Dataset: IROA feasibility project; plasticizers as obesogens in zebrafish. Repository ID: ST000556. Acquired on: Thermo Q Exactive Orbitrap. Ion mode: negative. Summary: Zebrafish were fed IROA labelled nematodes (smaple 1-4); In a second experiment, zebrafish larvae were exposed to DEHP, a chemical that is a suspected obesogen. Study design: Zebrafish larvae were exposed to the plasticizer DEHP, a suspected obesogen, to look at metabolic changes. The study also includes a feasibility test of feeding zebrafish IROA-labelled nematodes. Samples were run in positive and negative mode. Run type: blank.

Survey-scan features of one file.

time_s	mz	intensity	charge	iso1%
664	78.958	1.3e4	-	-
664	133.052	8.8e3	-	-
664	93.008	4.0e4	-	-
664	439.246	3.5e4	-	-
665	441.243	1.2e4	-	-
665	365.210	3.0e4	1	23
665	465.208	1.9e4	1	38
665	459.193	1.2e4	-	-
665	83.024	7.5e4	-	-
665	152.035	1.4e4	-	-
665	387.192	1.2e4	-	-
666	183.004	8.7e3	-	-
666	241.145	8.6e3	-	-
666	403.270	2.7e4	1	35
666	95.025	9.6e3	-	-
666	113.016	1.6e4	-	-
666	133.025	1.1e4	-	-
667	88.003	1.6e4	-	-
667	179.071	4.8e4	-	-
667	180.079	3.7e4	-	-
667	90.981	1.6e4	-	-
667	251.129	1.6e4	-	-
667	112.989	6.4e4	-	-
667	215.165	3.6e4	1	13
668	93.008	3.5e4	-	-
668	264.049	1.1e4	-	-
668	91.030	1.6e4	-	-
668	247.058	1.5e4	-	-
668	181.087	9.2e3	-	-
669	173.118	1.0e4	-	-
670	241.056	5.5e4	1	16
670	78.958	1.3e4	-	-
670	224.028	1.1e4	-	-
670	223.028	6.6e4	-	-
670	285.065	3.2e4	1	22
670	275.037	2.0e4	-	-
670	92.928	1.6e4	-	-
670	277.033	9.0e3	-	-
670	112.989	6.5e4	-	-
671	91.026	1.6e4	-	-
671	262.976	8.5e3	-	-
671	78.958	1.3e4	-	-
672	281.002	3.8e4	-	-
672	197.990	1.6e4	-	-
672	297.992	1.7e4	-	-
672	299.045	9.4e3	-	-
673	237.075	7.9e4	1	11
673	197.021	3.6e4	-	-
673	125.097	5.0e4	1	11
673	305.063	1.5e4	-	-
673	227.046	1.3e4	-	-
673	348.990	9.3e3	-	-
673	211.134	3.1e4	1	15
673	82.971	1.4e4	-	-
673	254.065	1.0e4	-	-
673	199.134	9.2e3	-	-
674	96.960	4.1e4	-	-
676	165.092	1.1e4	-	-
676	399.238	1.2e4	-	-
676	255.062	9.0e3	-	-
677	227.129	8.0e4	1	15
677	112.989	6.4e4	-	-
677	457.244	1.1e4	-	-
678	199.097	3.5e4	-	-
678	112.998	5.9e4	-	-
679	237.113	1.5e4	-	-
679	151.040	8.9e3	-	-
680	187.134	2.7e4	-	-
680	91.030	1.8e4	-	-
680	188.951	4.9e4	1	9
680	94.925	1.3e4	-	-
680	256.939	1.0e4	-	-
681	92.007	8.2e4	-	-
681	90.998	2.4e4	-	-
681	144.962	1.1e4	-	-
681	229.144	1.3e4	-	-
681	290.198	1.3e4	-	-
682	185.118	1.8e4	-	-
683	112.998	6.0e4	-	-
684	92.007	8.1e4	-	-
684	152.035	2.3e4	-	-
684	329.233	5.7e4	1	20
684	239.129	1.3e4	-	-
685	92.928	1.9e4	-	-
686	221.082	2.2e4	-	-
686	311.186	1.1e4	-	-
687	315.181	2.9e4	1	19
688	84.009	8.9e3	-	-
688	488.895	1.1e4	-	-
689	155.108	2.3e4	-	-
689	298.887	8.9e3	-	-
689	93.008	3.6e4	-	-
689	90.998	2.2e4	-	-
689	171.020	9.3e3	-	-
690	294.985	2.0e4	-	-
691	248.980	5.2e4	-	-
691	183.103	1.5e4	-	-
691	207.103	1.3e4	-	-
692	112.989	6.5e4	-	-
692	94.980	1.7e4	-	-
